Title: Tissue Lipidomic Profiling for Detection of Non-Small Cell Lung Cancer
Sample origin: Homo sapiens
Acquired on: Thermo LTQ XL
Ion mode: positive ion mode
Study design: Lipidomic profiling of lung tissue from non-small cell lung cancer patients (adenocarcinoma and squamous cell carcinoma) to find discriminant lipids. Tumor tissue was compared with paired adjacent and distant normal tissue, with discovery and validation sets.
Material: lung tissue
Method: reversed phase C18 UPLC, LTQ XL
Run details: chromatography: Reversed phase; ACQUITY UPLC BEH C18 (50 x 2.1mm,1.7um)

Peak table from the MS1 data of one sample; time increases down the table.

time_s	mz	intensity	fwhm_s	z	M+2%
753	232.0477	2.6e3	21	-	-
755	752.5289	1.1e4	18	1	-
755	752.5924	1.1e4	18	-	-
755	752.5201	9.3e3	11	1	-
755	702.5121	8.5e3	16	-	-
755	199.3274	8.2e3	11	-	-
755	171.1503	5.6e3	51	-	-
755	104.1141	4.7e3	39	-	-
755	104.0698	4.6e3	37	-	-
755	735.5766	4.0e3	23	-	-
755	68.7809	4.0e3	16	-	-
755	761.5885	4.0e3	60	-	-
755	524.5584	3.4e3	34	-	-
758	83.7302	5.3e4	16	-	-
758	78.1728	3.7e4	14	-	-
758	197.4385	2.3e4	27	-	-
758	774.5360	1.2e4	27	1	-
758	705.5471	1.1e4	18	-	-
758	246.1687	6.0e3	30	-	-
758	225.1474	5.5e3	41	-	-
758	188.1415	5.0e3	14	-	-
758	197.5194	4.2e3	37	-	-
758	172.1515	4.2e3	76	-	-
758	283.4489	3.2e3	30	-	-
758	175.6374	3.1e3	16	-	-
758	283.9349	2.8e3	23	-	-
760	778.5695	5.8e4	21	1	13
760	752.5806	1.5e4	21	-	-
760	702.5656	1.1e4	18	1	-
760	199.3245	9.9e3	23	-	-
760	328.2826	9.1e3	125	-	-
760	798.6319	7.5e3	18	1	-
760	702.5206	7.2e3	18	-	-
760	967.1824	7.0e3	14	-	-
760	452.2923	6.2e3	55	-	-
760	230.1739	4.8e3	51	-	-
760	60.4506	4.4e3	30	-	-
760	197.3581	4.3e3	50	-	-
760	198.1306	4.1e3	64	-	-
760	53.5470	3.8e3	25	-	-
760	797.2780	3.8e3	21	-	-
760	755.3653	3.2e3	18	-	-
760	78.9541	2.3e3	25	-	-
762	724.5195	1.2e4	23	-	-
762	59.0602	1.0e4	16	-	-
762	197.1296	8.9e3	34	-	-
762	774.5480	8.7e3	18	1	-
762	59.0605	7.2e3	18	-	-
762	118.1217	5.3e3	83	-	-
762	766.5698	4.0e3	20	-	-
762	283.6432	3.3e3	41	-	-
765	732.5486	1.7e4	14	1	-
765	762.5954	1.1e4	27	1	-
765	123.0544	8.9e3	51	-	-
765	54.1089	4.5e3	69	-	-
765	847.6859	4.4e3	11	-	-
765	338.3318	4.1e3	27	-	-
765	209.1523	3.8e3	41	-	-
765	199.3149	3.7e3	32	-	-
765	115.0857	3.5e3	23	-	-
765	315.8157	2.9e3	14	-	-
767	812.6105	1.4e4	14	1	-
767	631.4664	1.3e4	16	1	-
767	734.5759	6.6e3	27	-	-
767	762.6061	5.5e3	18	-	-
767	339.3431	4.7e3	32	-	-
767	143.0804	3.5e3	21	-	-
767	241.7948	3.3e3	16	-	-
767	258.1700	2.8e3	27	-	-
767	126.0540	2.6e3	25	-	-
769	615.4912	5.0e4	14	1	8
769	429.8584	6.6e3	9	-	-
769	256.1765	4.2e3	16	-	-
769	496.3189	4.1e3	23	-	-
769	174.1114	3.3e3	39	-	-
769	211.0855	2.3e3	21	-	-
771	772.6164	3.4e4	18	-	-
771	90.0904	8.7e3	153	-	-
771	188.1268	4.2e3	14	-	-
771	642.5193	4.0e3	12	-	-
771	240.1428	3.8e3	19	-	-
771	116.0808	3.8e3	23	-	-
774	130.1582	2.8e4	32	-	-
774	228.1946	2.0e4	94	-	-
774	729.5668	1.3e4	12	-	-
774	774.5585	7.1e3	16	-	-
774	429.4016	5.3e3	28	-	-
774	413.2690	4.5e3	19	-	-
774	176.1061	3.1e3	16	-	-
776	641.5067	2.0e4	19	1	-
776	657.4805	5.5e3	14	-	-
776	332.1516	4.1e3	21	-	-
778	116.1425	3.0e4	41	-	-
778	118.0853	2.7e4	50	-	-
778	132.1018	5.0e3	21	-	-
778	227.1649	4.1e3	16	-	-
778	97.0751	2.7e3	14	-	-
778	304.2986	2.6e3	16	-	-
778	350.2648	2.1e3	14	-	-
778	164.9196	2.0e3	16	-	-
778	64.0175	1.7e3	12	-	-
781	79.9888	2.1e4	35	-	-
781	61.0388	9.8e3	16	-	-
781	392.2896	7.3e3	19	-	-
781	365.2412	6.8e3	21	-	-
781	100.1111	6.4e3	87	-	-
781	102.1301	5.6e3	23	-	-
781	102.1290	5.4e3	25	-	-
781	74.0956	5.3e3	21	-	-
781	72.0800	5.2e3	25	-	-
781	288.9203	4.8e3	32	-	-
781	388.3917	3.5e3	28	-	-
781	130.1218	3.5e3	23	-	-
781	517.3405	2.5e3	14	-	-
781	142.9373	2.5e3	14	-	-
781	132.0024	1.9e3	12	-	-
783	88.0748	3.5e4	44	-	-
783	407.3295	1.2e4	37	-	-
783	193.9725	9.0e3	32	-	-
783	338.3435	6.8e3	23	-	-
783	734.6019	6.1e3	37	-	-
783	244.1921	4.0e3	37	-	-
783	171.9906	2.8e3	19	-	-
783	173.0775	1.7e3	21	-	-
785	139.0494	3.5e4	25	-	-
785	90.9757	2.5e4	23	-	-
785	197.4345	1.3e4	21	-	-
785	301.1392	8.7e3	37	-	-
785	150.1114	6.5e3	30	-	-
785	158.9637	4.5e3	28	-	-
785	226.9503	3.9e3	19	-	-
785	168.1240	3.8e3	21	-	-
785	142.9380	3.7e3	9	-	-
785	189.0961	3.2e3	16	-	-
785	122.0802	3.0e3	23	-	-
785	172.1339	2.8e3	16	-	-
785	244.1532	2.3e3	14	-	-
788	704.5528	1.1e4	25	-	-
788	428.3813	1.0e4	28	-	-
788	428.3877	7.3e3	19	-	-
788	195.1238	3.2e3	16	-	-
788	137.0447	3.1e3	28	-	-
790	385.3527	1.3e4	23	-	-
790	413.2633	7.7e3	25	-	-
790	213.0033	6.4e3	48	-	-
790	101.0699	5.2e3	14	-	-
790	194.1164	3.8e3	30	-	-
790	128.0695	3.3e3	25	-	-
790	157.1328	1.7e3	14	-	-
792	220.9333	7.6e3	35	-	-
792	704.5618	6.7e3	23	-	-
792	732.5849	4.7e3	18	-	-
792	422.2998	4.7e3	37	-	-
792	158.9629	4.3e3	41	-	-
795	754.5691	2.1e4	21	1	-
795	197.4385	1.9e4	9	-	-
795	588.5281	1.5e4	14	1	-
795	318.2982	4.8e3	73	-	-
795	96.0433	3.7e3	48	-	-
795	750.5376	3.3e3	32	-	-
795	201.1113	2.5e3	30	-	-
797	730.5708	6.3e3	14	-	-
797	232.0479	5.1e3	14	-	-
797	116.1060	3.9e3	37	-	-
797	366.2423	3.4e3	25	-	-
797	62.0592	3.0e3	14	-	-
799	785.5924	8.3e3	18	-	-
799	548.5357	4.8e3	11	-	-
801	784.5774	4.8e4	16	1	-
801	197.4399	2.8e4	16	-	-
801	125.9852	1.6e4	53	-	-
801	88.1111	1.5e4	36	-	-
801	199.3283	1.1e4	9	-	-
801	967.1016	8.3e3	9	-	-
801	474.3056	6.7e3	9	-	-
801	190.6521	5.6e3	11	-	-
801	421.0285	3.8e3	32	-	-
801	68.7718	3.8e3	18	-	-
801	78.9483	3.7e3	21	-	-
801	199.3138	3.1e3	20	-	-
804	762.6396	1.7e4	20	-	-
804	762.5714	1.6e4	16	-	-
804	766.5693	8.1e3	32	-	-
804	54.1006	7.5e3	30	-	-
806	762.6282	1.5e4	18	-	-
806	279.1618	6.7e3	16	-	-
808	199.3234	1.9e4	36	-	-
808	54.1046	6.5e3	34	-	-
808	386.2543	5.9e3	39	-	-
808	408.2665	5.7e3	57	-	-
808	171.1500	5.5e3	20	-	-
808	202.1428	5.4e3	30	-	-
808	100.0747	5.3e3	30	-	-
808	797.2927	5.0e3	38	-	-
808	53.5405	4.5e3	20	-	-
810	84.4052	5.2e4	14	-	-
810	781.6139	1.6e4	14	-	-
810	496.3186	5.8e3	18	-	-
810	83.0749	3.9e3	43	-	-
813	273.4926	1.5e4	38	-	-
815	197.4346	3.5e4	11	-	-
815	87.8479	1.9e4	13	-	-
815	789.6475	1.8e4	18	-	-
815	592.5611	1.3e4	13	-	-
815	838.6286	6.5e3	13	-	-
815	197.5159	6.5e3	11	-	-
815	152.0696	6.1e3	50	-	-
815	54.0987	6.1e3	32	-	-
815	65.4661	4.7e3	16	-	-
815	68.7712	4.2e3	48	-	-
817	788.5809	3.3e4	23	1	-
817	788.5447	1.5e4	20	-	-
817	788.6803	1.3e4	16	-	-
817	70.9355	1.2e4	38	-	-
817	413.7828	1.1e4	29	2	-
817	618.5768	9.7e3	16	-	-
817	197.1557	8.4e3	18	-	-
817	197.3550	7.5e3	11	-	-
817	54.1038	6.8e3	32	-	-
817	799.6036	6.3e3	11	-	-
817	54.1055	5.3e3	13	-	-
817	69.6369	4.6e3	41	-	-
817	53.5356	4.3e3	27	-	-
817	60.4428	4.2e3	36	-	-
819	810.5933	6.0e4	23	1	11
819	199.3259	2.1e4	16	-	-
819	788.6959	8.6e3	13	-	-
819	198.1309	5.9e3	23	-	-
819	283.6432	5.6e3	32	-	-
819	60.4354	4.4e3	16	-	-
819	88.5894	3.6e3	52	-	-
819	199.3134	3.4e3	13	-	-
822	90.2979	3.9e4	13	-	-
822	833.6438	2.0e4	27	1	20
822	798.6320	5.9e3	16	-	-
822	171.9907	4.3e3	25	-	-
824	197.4390	2.8e4	14	-	-
824	811.6368	1.3e4	18	-	-
824	425.3086	1.0e4	16	-	-
824	423.0189	7.2e3	18	-	-
824	197.3591	6.3e3	14	-	-
824	53.5417	4.5e3	45	-	-
824	315.1209	4.2e3	43	-	-
826	833.6572	9.6e3	16	-	-
826	734.6006	9.4e3	23	-	-
826	730.5697	6.8e3	14	1	-
828	87.2958	1.2e4	14	-	-
828	807.6295	7.6e3	16	-	-
828	152.9462	4.5e3	18	-	-
828	246.1688	4.3e3	52	-	-
828	524.5415	2.7e3	16	-	-
831	645.5949	4.6e3	27	-	-
831	230.1741	3.0e3	18	-	-
831	53.5417	2.8e3	30	-	-
833	85.0578	1.4e4	18	-	-
833	102.1254	1.2e4	59	-	-
833	199.3278	1.1e4	11	-	-
833	778.5808	8.4e3	11	-	-
833	836.6094	3.7e3	16	-	-
833	110.0591	3.2e3	18	-	-
835	139.0493	2.2e4	21	-	-
835	778.5681	1.5e4	14	-	-
835	90.9757	1.3e4	21	-	-
835	193.9726	7.2e3	27	-	-
835	213.0034	6.9e3	27	-	-
835	118.1217	6.5e3	59	-	-
838	197.4413	1.9e4	21	-	-
838	428.3811	1.3e4	21	-	-
838	90.9758	1.3e4	14	-	-
838	301.1392	8.7e3	18	-	-
838	220.9331	5.8e3	23	-	-
838	413.2681	5.0e3	23	-	-
838	763.6114	4.9e3	14	-	-
838	150.1114	4.5e3	39	-	-
838	824.6569	4.4e3	11	-	-
838	146.0798	3.7e3	14	-	-
838	158.1165	2.7e3	14	-	-
840	116.1425	3.1e4	25	-	-
840	105.0413	1.8e4	14	-	-
840	413.2627	1.1e4	14	-	-
840	429.8275	7.7e3	23	-	-
840	428.3872	7.3e3	23	-	-
840	360.3599	5.7e3	23	-	-
840	74.0956	4.7e3	14	-	-
840	124.0383	2.7e3	14	-	-
842	754.5698	2.3e4	16	1	-
842	100.1112	7.6e3	30	-	-
842	429.4019	5.4e3	14	-	-
842	167.0137	5.1e3	41	-	-
842	104.1060	3.6e3	14	-	-
845	565.5625	2.9e4	11	1	-
845	328.2825	1.1e4	57	-	-
845	720.5504	9.0e3	11	-	-
845	61.0387	7.2e3	39	-	-
845	422.3001	5.6e3	55	-	-
847	716.5538	2.9e4	11	1	-
847	644.5932	1.2e4	16	-	-
847	691.5220	8.1e3	11	-	-
847	282.2775	7.1e3	125	-	-
847	143.0804	3.6e3	23	-	-
849	83.0647	5.1e4	9	-	-
849	598.5727	4.8e4	11	1	-
849	686.5667	2.8e4	11	1	-
849	772.5795	2.7e4	21	1	-
849	768.5475	2.4e4	11	1	-
849	776.6124	1.6e4	14	1	-
849	620.5546	1.4e4	21	1	-
849	429.8198	1.0e4	32	-	-
849	837.6769	8.3e3	25	1	-
849	605.5194	6.4e3	14	-	-
849	967.0879	6.2e3	25	-	-
849	605.5373	5.8e3	14	-	-
849	356.3136	5.3e3	18	-	-
849	618.9385	4.7e3	27	-	-
849	241.7746	4.5e3	21	-	-
849	644.5605	4.4e3	16	-	-
849	225.1473	4.2e3	32	-	-
849	315.7867	4.1e3	25	-	-
849	240.1428	3.7e3	34	-	-
849	320.9736	3.6e3	18	-	-
849	54.0943	3.5e3	16	-	-
849	53.5425	3.3e3	25	-	-
849	53.5365	2.5e3	23	-	-
851	758.2175	4.5e4	11	1	36
851	197.4335	2.1e4	16	-	-
851	663.5703	1.4e4	9	-	-
851	628.3707	8.3e3	14	-	-
851	967.1066	6.0e3	21	-	-
851	841.6460	5.9e3	16	-	-
851	618.9498	5.9e3	21	-	-
851	421.0274	5.8e3	30	-	-
851	116.0809	4.4e3	37	-	-
851	172.1514	4.0e3	16	-	-
851	84.0841	3.1e3	25	-	-
854	244.1893	1.3e4	61	-	-
854	568.5615	8.5e3	11	-	-
854	130.1218	5.7e3	36	-	-
854	166.1064	5.4e3	18	-	-
854	1230.0237	5.2e3	23	-	-
854	840.6421	5.0e3	43	-	-
854	412.3768	4.9e3	23	-	-
854	116.1060	4.8e3	25	-	-
854	176.1060	3.9e3	18	-	-
854	758.5635	3.3e3	11	-	-
854	191.0354	2.7e3	21	-	-
856	844.6011	5.6e4	11	1	-
856	228.1946	2.2e4	57	1	-
856	787.6647	1.3e4	14	-	-
856	824.6470	1.1e4	16	-	-
856	392.2905	8.4e3	36	-	-
856	122.0802	4.9e3	21	-	-
856	116.0696	3.3e3	30	-	-
856	183.1005	3.2e3	23	-	-
858	338.3397	2.9e4	50	-	-
858	734.5635	9.9e3	57	-	-
858	808.6589	4.0e3	9	-	-
858	210.1326	4.0e3	20	-	-
858	681.4782	3.8e3	16	-	-
860	761.6487	3.9e4	11	1	-
860	746.6000	2.2e4	18	1	-
860	646.5719	1.8e4	11	-	-
860	821.6445	1.0e4	9	-	-
860	382.3290	4.0e3	34	-	-
860	518.3321	2.8e3	25	-	-
863	772.6161	2.9e4	11	1	-
863	197.4444	1.8e4	9	-	-
863	199.3307	1.4e4	9	-	-
863	227.1631	6.8e3	23	-	-
863	171.1501	5.9e3	20	-	-
865	197.4393	2.5e4	25	-	-
865	802.6258	2.3e4	9	1	-
865	825.6773	1.9e4	20	1	-
865	90.9756	1.2e4	27	-	-
865	825.6899	1.1e4	14	-	-
865	866.6615	9.5e3	9	-	-
865	339.3429	7.1e3	48	-	-
865	104.1141	5.6e3	20	-	-
865	189.0961	4.6e3	32	-	-
865	145.0166	4.5e3	27	-	-
865	664.6188	4.4e3	11	-	-
865	429.4013	3.9e3	14	-	-
865	199.2822	2.8e3	34	-	-
867	591.4914	2.3e4	14	1	-
867	805.6757	1.6e4	9	-	-
867	850.6642	1.0e4	11	-	-
867	488.3905	9.6e3	39	-	-
867	628.5462	6.0e3	20	-	-
867	194.1166	3.8e3	46	-	-
870	586.5360	3.1e4	11	1	-
870	688.5836	2.7e4	11	1	-
870	683.4964	2.6e4	11	1	-
870	782.6016	1.8e4	11	1	-
870	429.8369	9.7e3	14	-	-
870	760.5805	9.4e3	54	-	-
870	618.9629	7.2e3	14	-	-
870	384.3348	6.2e3	52	-	-
870	149.0224	6.0e3	20	-	-
870	632.5924	5.0e3	9	-	-
870	68.7740	4.1e3	25	-	-
870	121.1258	4.1e3	25	-	-
